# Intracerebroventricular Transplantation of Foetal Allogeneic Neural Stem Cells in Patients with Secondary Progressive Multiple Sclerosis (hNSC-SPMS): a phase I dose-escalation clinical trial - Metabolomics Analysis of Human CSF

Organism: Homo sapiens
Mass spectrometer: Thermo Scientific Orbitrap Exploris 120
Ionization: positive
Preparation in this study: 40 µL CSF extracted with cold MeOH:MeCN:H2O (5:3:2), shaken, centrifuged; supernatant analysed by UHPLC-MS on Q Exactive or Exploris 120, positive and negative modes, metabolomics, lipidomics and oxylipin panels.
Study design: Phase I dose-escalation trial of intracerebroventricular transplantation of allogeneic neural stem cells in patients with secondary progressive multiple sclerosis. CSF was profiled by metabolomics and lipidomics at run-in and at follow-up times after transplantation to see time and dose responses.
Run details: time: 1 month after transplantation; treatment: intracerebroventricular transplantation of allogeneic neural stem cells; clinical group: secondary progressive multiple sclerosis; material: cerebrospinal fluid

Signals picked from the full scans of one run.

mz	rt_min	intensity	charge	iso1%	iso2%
103.0392	1.70	1.7e5	-	-	-
194.1176	1.71	1.6e5	-	-	-
99.0138	1.71	1.1e5	-	-	-
253.2162	1.71	1.1e5	-	-	-
184.9609	1.72	8.9e4	-	-	-
247.1665	1.73	1.6e5	-	-	-
240.1806	1.73	8.4e4	-	-	-
252.0727	1.73	1.4e5	-	-	-
173.0784	1.73	8.9e4	-	-	-
233.0996	1.73	7.5e4	-	-	-
204.9668	1.74	1.6e5	-	-	-
220.1179	1.74	7.8e4	-	-	-
303.8838	1.74	2.6e5	-	-	-
110.5218	1.75	6.7e4	-	-	-
156.0422	1.75	5.4e4	-	-	-
219.1068	1.75	3.6e5	-	-	-
232.1544	1.75	2.5e5	-	-	-
166.0863	1.75	1.2e5	-	-	-
173.1285	1.75	4.4e5	-	-	-
277.1258	1.75	3.5e5	1	9	-
149.9560	1.75	3.4e5	-	-	-
210.1126	1.75	5.5e4	-	-	-
297.9995	1.75	5.2e4	-	-	-
247.1153	1.76	1.9e5	-	-	-
174.1125	1.76	1.3e5	-	-	-
195.1104	1.76	1.2e5	-	-	-
166.0839	1.76	1.0e5	-	-	-
157.0836	1.76	3.9e5	-	-	-
247.1289	1.76	3.2e5	-	-	-
229.1547	1.76	7.1e4	-	-	-
199.9879	1.77	4.8e5	-	-	-
277.1048	1.77	1.9e5	-	-	-
99.0138	1.77	1.4e5	-	-	-
187.1441	1.77	2.8e5	-	-	-
152.1070	1.77	2.3e5	-	-	-
275.1101	1.77	2.2e5	-	-	-
209.1260	1.77	2.1e5	-	-	-
156.9907	1.77	1.3e5	-	-	-
146.1176	1.77	1.2e5	-	-	-
321.1520	1.77	1.1e5	-	-	-
136.1121	1.77	1.0e5	-	-	-
133.0860	1.77	9.2e4	-	-	-
112.5197	1.77	8.3e4	-	-	-
259.0138	1.77	8.2e4	-	-	-
224.1280	1.77	8.1e4	-	-	-
127.0755	1.77	5.4e4	-	-	-
98.0603	1.77	4.8e4	-	-	-
156.1019	1.78	2.9e5	-	-	-
187.0941	1.78	2.7e5	-	-	-
291.1414	1.78	2.6e5	-	-	-
159.0917	1.78	2.5e5	-	-	-
146.0601	1.78	1.8e5	-	-	-
114.0735	1.78	1.4e5	-	-	-
178.0838	1.78	1.4e5	-	-	-
227.0791	1.78	1.3e5	-	-	-
201.0733	1.78	1.1e5	-	-	-
126.0551	1.78	1.1e5	-	-	-
754.8024	1.78	1.0e5	-	-	-
112.0759	1.78	6.9e4	-	-	-
194.9750	1.78	6.3e4	-	-	-
229.1046	1.78	6.2e4	-	-	-
101.0599	1.78	5.9e4	-	-	-
155.0703	1.78	5.6e4	-	-	-
267.1955	1.78	4.9e4	-	-	-
174.0292	1.78	4.7e4	-	-	-
328.2330	1.78	4.3e5	-	-	-
113.9638	1.78	4.0e5	-	-	-
271.2268	1.78	3.4e5	-	-	-
154.9903	1.78	2.8e5	-	-	-
215.0889	1.78	1.8e5	-	-	-
115.9643	1.78	1.5e5	-	-	-
190.9793	1.78	1.4e5	-	-	-
269.2111	1.78	1.4e5	-	-	-
121.9663	1.78	1.3e5	-	-	-
90.0085	1.78	8.7e4	-	-	-
115.0755	1.78	8.6e4	-	-	-
192.9762	1.78	7.7e4	-	-	-
172.1332	1.78	7.4e4	-	-	-
158.9860	1.78	6.2e4	-	-	-
365.1935	1.78	5.8e4	-	-	-
113.0599	1.78	5.4e4	-	-	-
80.0495	1.78	4.9e4	-	-	-
257.1472	1.78	4.6e4	-	-	-
195.1128	1.79	3.5e5	-	-	-
140.0683	1.79	3.3e5	-	-	-
197.1285	1.79	2.9e5	-	-	-
319.1364	1.79	2.4e5	-	-	-
244.1543	1.79	1.2e5	-	-	-
209.1648	1.79	1.0e5	-	-	-
83.0604	1.79	1.0e5	-	-	-
170.4693	1.79	8.6e4	-	-	-
227.9828	1.79	8.1e4	-	-	-
123.9645	1.79	7.9e4	-	-	-
117.9597	1.79	7.0e4	-	-	-
169.0859	1.79	5.9e4	-	-	-
229.1367	1.79	5.1e4	-	-	-
173.0808	1.79	5.0e4	-	-	-
139.9880	1.79	4.9e4	-	-	-
158.0965	1.79	3.8e5	-	-	-
295.1289	1.79	2.5e5	-	-	-
303.9993	1.79	1.5e5	-	-	-
158.1176	1.79	1.4e5	-	-	-
110.5218	1.79	1.1e5	-	-	-
181.0835	1.79	7.0e4	-	-	-
157.9885	1.79	6.3e4	-	-	-
145.0353	1.79	4.9e4	-	-	-
246.1700	1.79	7.6e5	-	-	-
183.0992	1.79	6.2e5	-	-	-
157.0836	1.79	4.6e5	-	-	-
201.1097	1.79	2.2e5	-	-	-
143.1067	1.79	1.3e5	-	-	-
150.1278	1.79	1.2e5	-	-	-
160.0968	1.79	7.5e4	-	-	-
273.1308	1.79	5.1e4	-	-	-
167.1067	1.79	4.6e4	-	-	-
209.1384	1.80	7.6e5	-	-	-
225.1097	1.80	2.5e5	-	-	-
135.1017	1.80	1.3e5	-	-	-
172.0402	1.80	9.4e4	-	-	-
245.0996	1.80	6.4e5	-	-	-
432.2805	1.80	4.5e5	-	-	-
99.0138	1.80	1.2e5	-	-	-
163.0342	1.80	1.2e5	-	-	-
110.5218	1.80	1.2e5	-	-	-
175.0964	1.80	7.4e4	-	-	-
891.5143	1.81	6.3e5	1	39	22
891.5804	1.81	6.1e5	1	44	15
835.9816	1.81	5.9e5	1	28	-
955.2644	1.81	5.5e5	1	34	19
891.4470	1.81	5.0e5	1	42	-
835.8571	1.81	4.9e5	1	45	34
955.1920	1.81	4.9e5	1	36	16
835.9194	1.81	4.8e5	1	44	-
836.0443	1.81	4.8e5	-	-	-
955.1213	1.81	4.6e5	1	32	-
955.4071	1.81	4.3e5	-	-	-
890.5143	1.81	4.2e5	-	-	-
955.3363	1.81	4.1e5	1	49	24
836.1070	1.81	4.1e5	-	-	-
890.4465	1.81	3.9e5	-	-	-
955.0499	1.81	3.6e5	-	-	-
891.3805	1.81	3.6e5	3	146	-
891.7801	1.81	3.5e5	-	-	-
786.8653	1.81	3.4e5	1	16	-
836.1692	1.81	3.4e5	-	-	-
834.8578	1.81	3.0e5	-	-	-
954.1926	1.81	3.0e5	-	-	-
954.9777	1.81	2.8e5	2	102	-
891.3133	1.81	2.7e5	3	246	-
786.9840	1.81	2.6e5	-	-	-
834.9201	1.81	2.5e5	-	-	-
953.8358	1.81	2.5e5	-	-	-
954.2646	1.81	2.5e5	-	-	-
835.0446	1.81	2.4e5	-	-	-
890.3128	1.81	2.4e5	3	96	-
890.5804	1.81	2.3e5	-	-	-
954.1210	1.81	2.3e5	-	-	-
892.9122	1.81	2.2e5	-	-	-
834.9824	1.81	2.2e5	-	-	-
953.9059	1.81	2.2e5	-	-	-
956.4781	1.81	2.1e5	-	-	-
834.7934	1.81	2.0e5	-	-	-
836.7939	1.81	2.0e5	1	82	-
835.1079	1.81	1.9e5	-	-	-
890.7139	1.81	1.9e5	-	-	-
786.6303	1.81	1.7e5	1	80	-
786.8066	1.81	1.7e5	-	-	-
787.0428	1.81	1.7e5	-	-	-
892.7131	1.81	1.7e5	-	-	-
892.8467	1.81	1.7e5	-	-	-
955.5496	1.81	1.7e5	-	-	-
787.8063	1.81	1.6e5	-	-	-
955.6226	1.81	1.5e5	2	97	-
834.7328	1.81	1.5e5	-	-	-
890.9139	1.81	1.3e5	-	-	-
836.7312	1.81	1.2e5	2	82	-
892.3120	1.81	1.0e5	3	220	-
787.7478	1.81	9.9e4	-	-	-
890.7788	1.81	9.3e4	-	-	-
786.0443	1.81	9.3e4	-	-	-
835.6077	1.81	8.1e4	-	-	-
275.1465	1.81	5.6e5	-	-	-
253.1646	1.81	2.6e5	-	-	-
893.6466	1.81	1.7e5	-	-	-
838.1054	1.81	1.3e5	-	-	-
788.7480	1.81	1.1e5	-	-	-
838.7309	1.81	9.0e4	-	-	-
894.7798	1.81	8.7e4	-	-	-
957.4046	1.81	7.8e4	-	-	-
893.3128	1.81	6.5e4	-	-	-
838.9805	1.82	7.7e4	-	-	-
289.1258	1.82	6.2e5	-	-	-
319.1728	1.82	4.8e5	-	-	-
265.1183	1.82	3.6e5	-	-	-
132.0445	1.82	2.1e5	-	-	-
287.1002	1.82	1.7e5	-	-	-
110.5218	1.82	1.5e5	-	-	-
894.9136	1.82	5.7e4	-	-	-
114.0915	1.83	6.5e5	-	-	-
243.1203	1.83	4.7e5	-	-	-
